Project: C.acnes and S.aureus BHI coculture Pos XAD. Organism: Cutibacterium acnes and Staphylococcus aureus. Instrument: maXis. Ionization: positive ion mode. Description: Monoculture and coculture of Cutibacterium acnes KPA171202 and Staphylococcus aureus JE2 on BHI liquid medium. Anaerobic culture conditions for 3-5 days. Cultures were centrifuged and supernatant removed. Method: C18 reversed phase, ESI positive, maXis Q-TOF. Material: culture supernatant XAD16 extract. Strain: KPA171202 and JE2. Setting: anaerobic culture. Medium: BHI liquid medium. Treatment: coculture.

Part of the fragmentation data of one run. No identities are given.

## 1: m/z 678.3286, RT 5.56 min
229.153:100 534.219:24 440.250:24 212.102:19 199.070:19 647.301:16 230.156:13 244.128:11 270.107:10 245.127:8 516.208:7 167.080:7 535.219:7 441.254:6 185.092:6 242.112:5 309.144:5 648.307:5 583.252:5 436.178:5 314.148:5 183.149:5

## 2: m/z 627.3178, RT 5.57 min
340.132:100 217.135:80 425.219:39 209.090:33 130.063:29 625.376:27 341.134:22 181.095:18 245.129:15 288.190:13 453.211:12 104.052:12 229.152:11 218.139:10 171.111:10 244.128:10 183.146:8 510.234:8 211.142:6 342.128:6 175.109:5 624.031:5 215.136:5 583.320:5 342.174:5 120.079:5 207.101:5 426.223:5 172.113:5 229.117:4 454.227:4

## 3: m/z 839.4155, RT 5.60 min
284.124:100 397.209:58 643.328:55 245.113:41 229.152:30 369.214:29 496.276:26 344.180:25 644.336:19 583.325:17 285.128:16 398.208:14 256.127:13 212.102:13 155.081:12 342.184:11 584.323:10 455.262:10 215.138:10 227.101:10 244.127:10 480.210:9 183.147:9 540.250:8 468.286:8 230.111:8 260.123:8 345.186:8 296.196:7 316.127:7 261.124:7 357.169:7 440.249:7 247.122:7 593.289:6 211.143:6

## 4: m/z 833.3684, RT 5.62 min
260.123:100 411.187:47 340.150:35 383.192:17 261.126:12 229.154:11 185.090:10 136.074:10 412.191:9 574.251:8 225.123:7 341.154:6 423.187:5 546.254:5 197.127:4

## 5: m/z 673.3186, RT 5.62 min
244.128:100 267.133:31 147.075:20 245.131:15 227.103:8 229.154:7 197.128:4

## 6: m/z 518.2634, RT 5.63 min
229.153:100 261.159:73 162.089:39 98.095:20 231.079:18 230.155:11 262.162:10 213.069:8 344.163:7 197.126:7 316.166:7 183.149:7 289.154:7 215.140:7 155.082:6 120.079:5 195.147:5 166.084:5 147.075:5 231.109:5 116.072:4

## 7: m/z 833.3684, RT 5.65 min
260.124:100 411.187:44 340.149:30 229.154:20 326.207:19 383.191:19 261.125:14 136.074:12 412.191:11 185.092:9 574.255:9 244.129:9 215.137:8 245.112:8 423.187:7 360.190:6 197.125:5 225.121:5 341.157:5 242.113:5 344.181:5 183.147:4 263.138:4 560.305:4 230.112:4

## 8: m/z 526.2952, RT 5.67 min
245.112:100 342.180:33 197.164:33 455.265:26 225.159:19 246.114:13 120.080:13 427.268:12 472.291:10 343.184:8 217.133:8 229.153:8 456.267:7 195.111:7 98.094:6 227.100:5 284.120:5 358.212:5 314.186:5 181.097:4 198.167:4 209.092:4

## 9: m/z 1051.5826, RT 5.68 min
583.324:100 827.429:89 828.432:44 455.265:37 584.326:35 807.476:26 245.114:22 342.180:20 225.158:17 373.170:14 1051.587:14 808.480:13 829.434:10 244.127:10 456.267:10 229.153:9 411.191:8 344.181:8 203.102:7 585.334:7 679.416:7 355.159:6 555.328:6 472.290:6 360.192:5 322.210:5 343.181:5 356.142:5 566.325:5 340.144:5

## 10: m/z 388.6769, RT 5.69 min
203.102:100 197.127:84 136.074:61 340.149:54 225.122:39 185.091:9 341.153:9 204.104:8 198.130:8 159.076:7 226.125:6 137.078:5 312.156:5 383.192:4 229.116:4 106.048:4

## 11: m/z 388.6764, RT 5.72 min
203.101:100 197.127:96 136.074:69 340.149:54 225.122:43 185.091:11 341.152:10 198.130:10 204.105:8 137.077:7 159.076:6 383.192:6 229.116:5 226.124:5 312.156:5 141.065:5

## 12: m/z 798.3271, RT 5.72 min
798.328:100 459.185:14 230.112:14 203.101:9 467.249:5 711.295:5 411.186:5 354.165:5 340.149:4 780.321:3 460.188:3 231.115:3 784.281:3 439.256:3 412.189:3 468.249:3 566.316:2 362.130:2 712.293:2 341.150:2 388.145:2 225.123:2 383.191:2 473.276:2 736.332:2 197.127:2 440.260:2 136.074:2 229.153:2 355.168:2 781.313:1 204.103:1 693.287:1 244.130:1 441.176:1 329.184:1

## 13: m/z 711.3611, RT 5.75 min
428.213:100 229.154:24 429.216:24 331.161:23 673.339:20 323.171:17 698.388:16 599.318:12 440.252:9 526.271:9 212.139:9 244.127:8 699.390:8 391.234:7 278.149:7 226.116:7 617.327:7 419.227:7 245.117:6 575.278:6 411.187:6 195.112:6 296.159:6 212.100:6 674.342:6 600.319:6 314.134:6 120.078:5 209.091:5 294.181:5 259.090:4 332.166:4 410.203:4 234.107:4 395.226:4 534.222:4

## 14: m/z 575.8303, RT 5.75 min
344.181:100 229.153:91 227.103:83 199.107:69 455.266:66 342.179:63 197.164:55 225.158:40 427.267:32 229.117:31 472.295:30 230.115:29 120.079:25 245.122:25 195.112:24 98.094:23 198.087:20 211.144:20 217.131:19 345.184:17 286.176:16 183.147:16 228.104:16 456.273:15 317.157:15 555.326:15 247.126:14 574.310:14 345.154:13 273.152:12 343.188:12 155.079:12 203.104:12 197.128:12 230.156:11 334.177:11

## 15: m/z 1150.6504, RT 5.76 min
583.321:100 926.502:64 927.501:47 807.482:31 411.185:31 344.180:30 455.262:30 574.253:26 1150.647:26 203.101:26 584.331:25 230.113:24 472.244:22 428.216:20 808.471:17 245.109:16 566.312:16 798.330:15 342.179:14 340.146:12 585.318:12 928.501:11 229.156:11 546.253:10 799.320:10 527.280:9 360.191:9 776.337:9 575.259:8 225.152:8 322.211:8 679.417:8 383.224:8 440.249:8 456.273:7 345.184:7

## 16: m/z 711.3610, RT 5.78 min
428.213:100 331.161:25 229.154:23 429.216:22 698.385:20 673.339:20 323.171:18 599.315:14 674.340:11 226.117:10 212.138:10 391.233:10 278.149:10 709.319:9 526.273:9 617.330:9 575.282:9 245.113:8 440.249:8 699.389:7 419.230:6 296.160:6 295.176:6 195.111:6 314.132:6 332.163:5 600.319:5 209.090:5 411.188:5 385.698:5 120.080:5 244.129:5 410.201:5 324.172:4 618.334:4 212.102:4

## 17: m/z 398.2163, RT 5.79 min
230.113:100 197.127:95 227.174:90 225.124:38 213.085:29 215.141:24 354.162:20 228.181:19 102.053:18 199.176:15 154.156:13 231.119:11 243.136:11 319.152:9 203.121:9 231.098:9 211.120:8 225.069:8 261.121:8 120.083:7 396.205:7 152.107:7 129.059:7 355.172:6 244.125:6 183.086:6 169.138:6 221.099:6 182.154:5 226.124:5 148.080:5 283.126:5 155.082:5 233.126:5 185.105:5 112.076:5

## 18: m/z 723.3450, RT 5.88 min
229.153:100 439.290:37 440.249:33 212.102:23 534.219:18 289.103:18 360.138:17 230.156:13 280.201:11 379.198:11 441.253:10 428.211:6 343.196:6 647.303:6 146.080:6 308.197:6 561.336:5 535.223:5 516.213:5 589.336:5 230.112:4 167.080:4 183.148:4 526.212:4 281.204:4

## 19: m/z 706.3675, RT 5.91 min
230.113:100 411.223:39 383.228:27 365.217:27 337.221:23 594.323:18 609.341:15 312.156:11 574.287:11 231.115:11 412.227:8 384.231:6 183.148:5 610.345:5 595.329:5 581.346:5 229.154:5 399.201:5 213.086:5 338.227:4 366.221:4

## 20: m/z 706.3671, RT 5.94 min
230.113:100 411.223:39 383.227:26 365.217:25 337.222:23 229.153:14 594.325:13 609.339:13 231.114:12 312.153:12 574.285:11 213.086:11 412.230:8 610.338:7 245.115:6 136.073:6 183.147:6 384.225:5 244.130:5 366.220:5 703.381:5 173.089:4 581.349:4 595.328:4 252.134:4

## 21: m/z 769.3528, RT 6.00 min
769.353:100 229.153:14 672.298:11 245.112:8 230.110:8 244.127:8 215.135:7 183.150:5 673.307:4 227.104:4 398.171:4 233.133:4 626.299:4 440.246:3 344.175:3 212.104:3 512.265:3 211.143:3 509.249:3 286.177:3 195.109:2 155.079:2 338.211:2 167.083:2 214.122:2 326.210:2 302.171:2 440.217:2 383.153:2 136.073:2 331.112:2 437.202:2 342.179:2 213.160:2 534.227:2 580.277:2

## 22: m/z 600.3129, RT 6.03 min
247.117:100 275.112:46 183.148:43 211.143:35 229.152:20 217.132:20 248.119:11 245.127:10 326.204:9 116.069:9 360.193:7 372.167:7 180.040:7 263.137:6 244.128:6 276.115:5 230.112:5 120.079:5 229.099:5 184.151:4

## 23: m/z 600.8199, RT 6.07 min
383.228:100 229.154:79 211.143:42 247.118:39 275.113:35 411.223:34 183.147:25 245.128:24 326.207:22 384.230:21 312.155:21 217.131:20 286.176:19 360.190:19 155.080:12 372.165:11 294.144:11 136.073:10 399.201:10 230.158:9 530.295:8 233.125:7 412.226:7 266.149:7 276.116:7 261.123:6 263.140:6 337.220:6 574.285:6 230.111:5 284.160:5 120.079:5 185.161:5 235.140:5 248.121:5 340.132:5

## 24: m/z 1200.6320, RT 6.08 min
383.228:100 627.350:63 628.354:23 574.286:21 384.232:20 411.223:19 790.413:14 229.154:11 399.204:7 629.359:6 575.288:5 791.420:5 408.191:5

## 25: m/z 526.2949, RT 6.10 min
245.112:100 342.180:37 197.163:32 455.266:25 225.158:19 120.080:19 427.267:11 472.292:11 246.118:9 217.133:9 343.183:8 456.267:8 195.113:7 358.211:5 209.092:5 159.089:5 148.061:4 226.161:4 98.094:4 314.186:4

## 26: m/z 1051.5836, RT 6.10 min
583.323:100 827.429:85 245.112:46 828.433:41 584.326:33 455.267:31 807.477:24 1051.586:17 225.159:14 342.179:13 808.483:11 373.172:10 829.438:10 456.267:9 555.327:9 355.162:8 679.416:8 322.210:7 585.330:6 472.291:5 356.146:4 566.332:4 197.162:4 638.356:4 486.268:4

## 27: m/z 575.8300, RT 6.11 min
344.181:100 197.164:68 227.101:67 455.264:59 342.179:49 215.138:45 225.159:42 199.107:35 229.116:35 472.290:26 245.127:23 120.078:21 229.153:19 427.269:19 133.084:18 345.183:17 456.264:16 177.108:15 555.327:15 326.206:14 195.115:14 228.104:14 247.129:13 217.132:13 326.169:13 198.167:13 98.094:12 222.121:11 343.184:11 211.141:11 183.113:10 209.092:10 226.161:10 183.150:9 268.201:9 118.084:9

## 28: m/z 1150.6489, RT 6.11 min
583.324:100 926.499:85 807.479:43 927.503:43 584.325:38 1150.650:31 455.264:27 344.179:23 472.240:22 808.480:22 342.180:13 585.328:12 928.498:11 225.159:9 679.422:9 555.328:7 322.211:6 472.285:6 454.228:5 456.266:5 473.242:5 809.479:5 427.266:4 852.482:4 566.330:4 245.112:4

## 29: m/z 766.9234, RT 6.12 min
508.276:100 344.180:89 409.206:72 583.325:61 607.344:33 509.277:29 227.102:26 381.213:25 169.133:23 229.153:21 410.210:21 480.280:20 584.326:19 345.183:19 455.267:15 310.139:13 520.311:11 608.346:10 342.181:9 296.197:8 682.398:8 197.127:8 585.330:7 481.283:7 199.105:7 382.216:7 360.191:7 268.198:6 555.333:6 244.128:6 492.315:5 247.127:5 230.113:5 510.286:5 472.243:5 229.118:5

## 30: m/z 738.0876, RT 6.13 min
344.180:100 226.153:51 583.321:50 229.154:40 227.102:39 254.148:35 245.112:28 584.330:27 638.350:21 345.184:18 455.265:18 308.194:16 199.108:15 244.131:12 342.180:12 296.197:12 230.112:10 169.133:9 212.104:9 326.165:9 197.126:9 440.258:8 228.106:8 456.271:8 391.240:8 247.128:8 217.131:8 486.271:7 409.238:7 427.267:7 472.289:7 246.124:7 436.211:7 350.175:7 409.211:7 555.325:7
